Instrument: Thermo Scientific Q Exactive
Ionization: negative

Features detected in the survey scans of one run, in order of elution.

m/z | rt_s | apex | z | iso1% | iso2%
342.070 | 835 | 3.8e5 | 1 | 19 | -
208.962 | 835 | 3.4e5 | - | - | -
143.970 | 835 | 3.3e5 | - | - | -
742.006 | 835 | 3.0e5 | - | - | -
263.097 | 835 | 2.7e5 | - | - | -
779.962 | 835 | 2.4e5 | - | - | -
457.020 | 835 | 2.1e5 | - | - | -
289.995 | 835 | 2.1e5 | - | - | -
184.092 | 835 | 1.9e5 | - | - | -
117.928 | 835 | 1.8e5 | - | - | -
463.916 | 835 | 1.8e5 | - | - | -
495.943 | 835 | 1.5e5 | - | - | -
338.929 | 835 | 1.4e5 | - | - | -
396.979 | 835 | 1.2e5 | - | - | -
448.845 | 835 | 1.1e5 | - | - | -
196.001 | 835 | 1.1e5 | - | - | -
435.921 | 835 | 1.1e5 | - | - | -
577.942 | 835 | 1.1e5 | - | - | -
134.943 | 836 | 7.4e5 | - | - | -
550.877 | 836 | 7.2e5 | 1 | 13 | 47
212.957 | 836 | 5.9e5 | - | - | -
354.925 | 836 | 5.5e5 | - | - | -
648.852 | 836 | 5.1e5 | - | - | -
646.875 | 836 | 5.1e5 | - | - | -
159.965 | 836 | 3.8e5 | - | - | -
492.855 | 836 | 3.3e5 | - | - | -
97.977 | 836 | 2.9e5 | - | - | -
590.832 | 836 | 2.9e5 | - | - | -
784.786 | 836 | 2.7e5 | - | - | -
328.900 | 836 | 2.7e5 | - | - | -
299.002 | 836 | 2.6e5 | - | - | -
604.864 | 836 | 2.3e5 | - | - | -
160.993 | 836 | 2.2e5 | - | - | -
650.853 | 836 | 2.1e5 | - | - | -
744.852 | 836 | 1.5e5 | - | - | -
350.016 | 836 | 1.4e5 | - | - | -
454.918 | 836 | 1.3e5 | - | - | -
330.897 | 836 | 1.3e5 | - | - | -
612.093 | 836 | 1.2e5 | - | - | -
230.923 | 836 | 1.2e5 | - | - | -
681.984 | 836 | 1.1e5 | - | - | -
228.064 | 836 | 1.1e5 | - | - | -
786.787 | 836 | 1.1e5 | - | - | -
606.862 | 836 | 1.1e5 | - | - | -
490.856 | 838 | 9.0e5 | - | - | -
221.030 | 838 | 8.2e5 | - | - | -
588.833 | 838 | 7.1e5 | - | - | -
686.810 | 838 | 5.2e5 | 1 | 17 | 51
137.996 | 838 | 5.0e5 | - | - | -
96.990 | 838 | 3.7e5 | - | - | -
256.947 | 838 | 3.5e5 | - | - | -
444.032 | 838 | 2.7e5 | - | - | -
356.940 | 838 | 2.2e5 | - | - | -
394.859 | 838 | 2.2e5 | - | - | -
492.836 | 838 | 2.1e5 | - | - | -
160.949 | 838 | 1.7e5 | - | - | -
96.929 | 838 | 1.6e5 | - | - | -
542.008 | 838 | 1.5e5 | - | - | -
590.811 | 838 | 1.2e5 | - | - | -
366.924 | 838 | 1.2e5 | - | - | -
526.823 | 840 | 5.2e5 | - | - | -
430.844 | 840 | 5.1e5 | - | - | -
174.016 | 840 | 4.0e5 | - | - | -
484.813 | 840 | 3.9e5 | - | - | -
97.959 | 840 | 3.5e5 | - | - | -
252.892 | 840 | 3.1e5 | - | - | -
234.891 | 840 | 2.7e5 | - | - | -
350.869 | 840 | 2.7e5 | - | - | -
386.836 | 840 | 2.6e5 | - | - | -
624.800 | 840 | 2.6e5 | - | - | -
613.140 | 840 | 2.1e5 | - | - | -
341.109 | 840 | 2.1e5 | - | - | -
401.130 | 840 | 1.9e5 | - | - | -
651.096 | 840 | 1.5e5 | - | - | -
535.036 | 840 | 1.5e5 | - | - | -
192.957 | 840 | 1.3e5 | - | - | -
189.051 | 840 | 1.3e5 | - | - | -
352.867 | 840 | 1.3e5 | - | - | -
352.213 | 840 | 1.2e5 | - | - | -
432.558 | 840 | 1.2e5 | - | - | -
116.959 | 840 | 1.1e5 | - | - | -
356.922 | 840 | 1.1e5 | - | - | -
171.006 | 841 | 6.4e5 | - | - | -
98.964 | 841 | 3.8e5 | - | - | -
232.884 | 841 | 3.3e5 | - | - | -
134.916 | 841 | 2.9e5 | - | - | -
274.177 | 841 | 2.5e5 | - | - | -
196.935 | 841 | 2.4e5 | - | - | -
79.957 | 841 | 1.8e5 | - | - | -
376.906 | 843 | 6.2e5 | - | - | -
126.905 | 843 | 5.4e5 | - | - | -
609.023 | 843 | 5.3e5 | - | - | -
490.913 | 843 | 4.4e5 | - | - | -
392.017 | 843 | 4.4e5 | - | - | -
532.924 | 843 | 3.7e5 | - | - | -
436.946 | 843 | 3.2e5 | - | - | -
474.882 | 843 | 2.3e5 | - | - | -
798.031 | 843 | 2.2e5 | - | - | -
534.903 | 843 | 2.0e5 | - | - | -
858.055 | 843 | 1.9e5 | - | - | -
474.940 | 844 | 7.6e5 | - | - | -
360.932 | 844 | 7.1e5 | - | - | -
540.052 | 844 | 6.6e5 | 1 | 15 | -
323.028 | 844 | 5.8e5 | - | - | -
252.486 | 844 | 4.7e5 | - | - | -
300.049 | 844 | 4.4e5 | - | - | -
463.977 | 844 | 3.8e5 | - | - | -
842.081 | 844 | 3.5e5 | - | - | -
684.083 | 844 | 2.8e5 | - | - | -
568.057 | 844 | 2.7e5 | - | - | -
296.959 | 844 | 2.4e5 | - | - | -
276.940 | 844 | 2.2e5 | - | - | -
196.074 | 844 | 1.8e5 | - | - | -
304.061 | 844 | 1.8e5 | - | - | -
614.927 | 844 | 1.8e5 | - | - | -
196.994 | 844 | 1.7e5 | - | - | -
700.056 | 844 | 1.6e5 | - | - | -
215.033 | 844 | 1.4e5 | - | - | -
398.025 | 844 | 1.4e5 | - | - | -
76.970 | 844 | 1.1e5 | - | - | -
196.983 | 846 | 8.7e5 | - | - | -
516.950 | 846 | 8.0e5 | - | - | -
587.029 | 846 | 7.7e5 | - | - | -
337.082 | 846 | 7.6e5 | - | - | -
338.066 | 846 | 7.0e5 | - | - | -
442.934 | 846 | 5.7e5 | - | - | -
94.980 | 846 | 5.5e5 | - | - | -
120.016 | 846 | 5.3e5 | - | - | -
328.058 | 846 | 4.7e5 | - | - | -
180.037 | 846 | 3.8e5 | - | - | -
540.911 | 846 | 3.7e5 | - | - | -
180.041 | 846 | 3.7e5 | - | - | -
197.048 | 846 | 3.1e5 | - | - | -
593.049 | 846 | 3.1e5 | - | - | -
360.048 | 846 | 3.1e5 | - | - | -
376.042 | 846 | 2.6e5 | - | - | -
545.980 | 846 | 2.6e5 | - | - | -
380.925 | 846 | 2.6e5 | - | - | -
181.035 | 846 | 2.5e5 | - | - | -
125.024 | 846 | 2.3e5 | - | - | -
265.074 | 846 | 1.8e5 | - | - | -
556.943 | 846 | 1.7e5 | - | - | -
178.979 | 846 | 1.7e5 | - | - | -
366.016 | 846 | 1.6e5 | - | - | -
180.027 | 846 | 1.2e5 | - | - | -
302.947 | 846 | 1.1e5 | - | - | -
200.054 | 848 | 8.5e5 | - | - | -
282.948 | 848 | 4.7e5 | - | - | -
540.969 | 848 | 3.9e5 | - | - | -
622.915 | 848 | 3.3e5 | - | - | -
87.009 | 848 | 3.3e5 | - | - | -
826.107 | 848 | 3.2e5 | - | - | -
598.954 | 848 | 3.2e5 | - | - | -
236.015 | 848 | 2.9e5 | - | - | -
321.178 | 848 | 1.9e5 | - | - | -
204.970 | 848 | 1.6e5 | - | - | -
384.950 | 848 | 1.6e5 | - | - | -
214.033 | 848 | 1.5e5 | - | - | -
286.973 | 848 | 1.4e5 | - | - | -
250.031 | 848 | 1.3e5 | - | - | -
119.058 | 848 | 1.3e5 | - | - | -
99.926 | 848 | 1.2e5 | - | - | -
344.958 | 849 | 9.3e5 | - | - | -
448.003 | 849 | 8.7e5 | - | - | -
524.938 | 849 | 6.3e5 | - | - | -
297.106 | 849 | 6.2e5 | - | - | -
606.940 | 849 | 5.7e5 | - | - | -
680.956 | 849 | 4.6e5 | - | - | -
704.917 | 849 | 3.5e5 | - | - | -
359.064 | 849 | 3.3e5 | - | - | -
261.059 | 849 | 2.9e5 | - | - | -
466.953 | 849 | 2.5e5 | - | - | -
908.109 | 849 | 2.1e5 | - | - | -
227.064 | 849 | 2.1e5 | - | - | -
410.061 | 849 | 2.1e5 | - | - | -
287.100 | 849 | 1.9e5 | - | - | -
441.067 | 849 | 1.4e5 | - | - | -
584.958 | 849 | 1.4e5 | - | - | -
267.090 | 849 | 1.3e5 | - | - | -
664.982 | 850 | 8.9e5 | - | - | -
530.006 | 850 | 6.8e5 | - | - | -
122.022 | 850 | 6.5e5 | - | - | -
688.944 | 850 | 6.4e5 | - | - | -
319.089 | 850 | 4.4e5 | - | - | -
770.946 | 850 | 4.0e5 | - | - | -
350.044 | 850 | 3.6e5 | - | - | -
828.989 | 850 | 3.5e5 | - | - | -
612.009 | 850 | 3.3e5 | - | - | -
548.956 | 850 | 3.1e5 | - | - | -
630.959 | 850 | 2.9e5 | - | - | -
158.939 | 850 | 2.7e5 | - | - | -
401.091 | 850 | 2.7e5 | - | - | -
268.041 | 850 | 2.5e5 | - | - | -
696.931 | 850 | 1.9e5 | - | - | -
508.024 | 850 | 1.9e5 | - | - | -
228.118 | 850 | 1.7e5 | - | - | -
258.047 | 850 | 1.7e5 | - | - | -
306.981 | 850 | 1.6e5 | - | - | -
754.973 | 851 | 8.9e5 | 1 | 36 | -
836.976 | 851 | 7.9e5 | - | - | -
